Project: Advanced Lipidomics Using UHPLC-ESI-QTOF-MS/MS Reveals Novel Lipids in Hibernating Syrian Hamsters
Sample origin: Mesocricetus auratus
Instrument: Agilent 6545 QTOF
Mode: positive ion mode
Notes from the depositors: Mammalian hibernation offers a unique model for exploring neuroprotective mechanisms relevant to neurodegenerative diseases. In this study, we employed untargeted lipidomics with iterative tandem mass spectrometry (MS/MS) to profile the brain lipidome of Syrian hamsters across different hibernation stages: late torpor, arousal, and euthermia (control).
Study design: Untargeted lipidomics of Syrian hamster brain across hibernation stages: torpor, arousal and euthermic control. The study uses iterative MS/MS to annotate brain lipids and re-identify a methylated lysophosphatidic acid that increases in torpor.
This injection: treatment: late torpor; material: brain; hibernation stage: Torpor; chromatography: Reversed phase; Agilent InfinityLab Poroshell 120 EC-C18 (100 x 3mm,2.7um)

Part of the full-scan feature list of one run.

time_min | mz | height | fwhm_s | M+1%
5.04 | 301.223 | 4.5e2 | 15 | -
5.05 | 1109.007 | 3.5e3 | 5 | 122
5.05 | 1472.845 | 7.3e2 | 5 | 95
5.05 | 616.464 | 5.4e2 | 63 | -
5.05 | 1225.460 | 4.8e2 | 4 | -
5.05 | 485.439 | 4.5e2 | 9 | -
5.07 | 1128.484 | 6.2e2 | 4 | -
5.09 | 457.405 | 5.9e2 | 41 | -
5.09 | 124.025 | 5.3e2 | 8 | -
5.09 | 402.232 | 4.9e2 | 30 | -
5.09 | 120.983 | 4.6e2 | 24 | -
5.10 | 409.328 | 2.2e3 | 5 | 37
5.10 | 109.101 | 5.9e2 | 28 | -
5.12 | 420.404 | 7.7e2 | 52 | -
5.12 | 425.306 | 7.0e2 | 7 | -
5.14 | 169.133 | 6.8e2 | 135 | -
5.14 | 290.284 | 5.8e2 | 45 | -
5.14 | 484.384 | 5.0e2 | 80 | -
5.14 | 465.331 | 4.8e2 | 10 | -
5.15 | 465.434 | 5.6e2 | 46 | -
5.15 | 762.179 | 5.4e2 | 4 | -
5.15 | 214.982 | 4.9e2 | 46 | -
5.17 | 776.573 | 5.7e2 | 194 | -
5.19 | 337.146 | 6.5e2 | 44 | -
5.19 | 126.127 | 4.6e2 | 12 | -
5.20 | 119.049 | 4.6e2 | 8 | -
5.20 | 456.415 | 4.5e2 | 43 | -
5.20 | 165.135 | 4.5e2 | 9 | -
5.22 | 180.127 | 5.0e2 | 21 | -
5.24 | 421.359 | 5.8e2 | 23 | -
5.24 | 324.229 | 5.0e2 | 25 | -
5.24 | 470.432 | 5.0e2 | 49 | -
5.25 | 464.431 | 1.5e3 | 48 | -
5.25 | 158.999 | 6.2e2 | 44 | -
5.27 | 110.084 | 6.1e2 | 20 | -
5.27 | 371.228 | 5.2e2 | 136 | -
5.27 | 528.411 | 4.9e2 | 20 | -
5.30 | 242.977 | 9.0e2 | 126 | -
5.32 | 178.124 | 1.2e3 | 21 | -
5.32 | 498.400 | 5.4e2 | 30 | -
5.34 | 383.330 | 4.7e2 | 80 | -
5.35 | 880.511 | 1.2e3 | 9 | 46
5.35 | 202.217 | 7.0e2 | 92 | -
5.35 | 262.981 | 6.2e2 | 50 | -
5.35 | 272.945 | 5.1e2 | 20 | -
5.37 | 198.993 | 1.3e3 | 181 | -
5.37 | 723.511 | 4.7e2 | 91 | -
5.37 | 470.333 | 4.5e2 | 8 | -
5.39 | 962.480 | 1.3e3 | 5 | 79
5.39 | 973.472 | 1.0e3 | 8 | 70
5.39 | 940.498 | 8.7e2 | 5 | 87
5.39 | 951.490 | 7.6e2 | 4 | 95
5.40 | 984.458 | 9.0e2 | 8 | 102
5.44 | 952.467 | 3.7e3 | 11 | -
5.44 | 1057.932 | 1.5e3 | 11 | -
5.44 | 1151.404 | 7.1e2 | 11 | 91
5.44 | 1098.430 | 6.5e2 | 5 | 99
5.44 | 366.138 | 5.7e2 | 9 | -
5.44 | 493.416 | 5.5e2 | 63 | -
5.44 | 1004.958 | 4.7e2 | 5 | -
5.45 | 919.493 | 2.4e3 | 6 | 99
5.45 | 930.485 | 1.7e3 | 11 | 104
5.45 | 953.971 | 9.2e2 | 10 | -
5.45 | 534.499 | 8.2e2 | 5 | -
5.45 | 165.965 | 6.4e2 | 154 | -
5.47 | 167.964 | 4.6e2 | 34 | -
5.49 | 202.962 | 8.8e2 | 41 | -
5.49 | 455.348 | 5.3e2 | 83 | -
5.49 | 711.495 | 5.2e2 | 6 | -
5.49 | 309.326 | 4.8e2 | 16 | -
5.49 | 453.165 | 4.5e2 | 34 | -
5.52 | 963.458 | 3.5e3 | 11 | 99
5.52 | 1058.930 | 6.5e2 | 10 | 65
5.52 | 1023.443 | 5.0e2 | 8 | -
5.52 | 440.358 | 4.6e2 | 10 | -
5.54 | 1181.751 | 3.2e3 | 6 | 66
5.54 | 1203.732 | 3.1e3 | 6 | 63
5.54 | 953.469 | 2.1e3 | 11 | 23
5.54 | 974.450 | 1.8e3 | 10 | 79
5.54 | 1057.430 | 1.2e3 | 11 | 75
5.54 | 728.601 | 9.6e2 | 6 | -
5.54 | 1046.438 | 7.1e2 | 4 | 121
5.54 | 338.254 | 6.9e2 | 131 | -
5.54 | 152.144 | 6.2e2 | 129 | -
5.54 | 1384.828 | 5.3e2 | 4 | -
5.54 | 274.092 | 4.6e2 | 7 | -
5.55 | 686.182 | 1.8e3 | 8 | 67
5.55 | 170.998 | 7.9e2 | 133 | -
5.55 | 652.411 | 6.0e2 | 384 | -
5.55 | 1267.113 | 5.3e2 | 4 | -
5.57 | 448.350 | 1.4e3 | 41 | -
5.57 | 178.126 | 1.0e3 | 9 | -
5.57 | 138.055 | 5.1e2 | 32 | -
5.57 | 149.100 | 4.7e2 | 20 | -
5.57 | 166.087 | 4.6e2 | 50 | -
5.59 | 506.400 | 1.6e3 | 48 | 31
5.59 | 700.570 | 9.6e2 | 5 | 47
5.59 | 469.328 | 9.2e2 | 34 | -
5.59 | 603.509 | 5.8e2 | 35 | -
5.60 | 228.178 | 9.2e2 | 185 | -
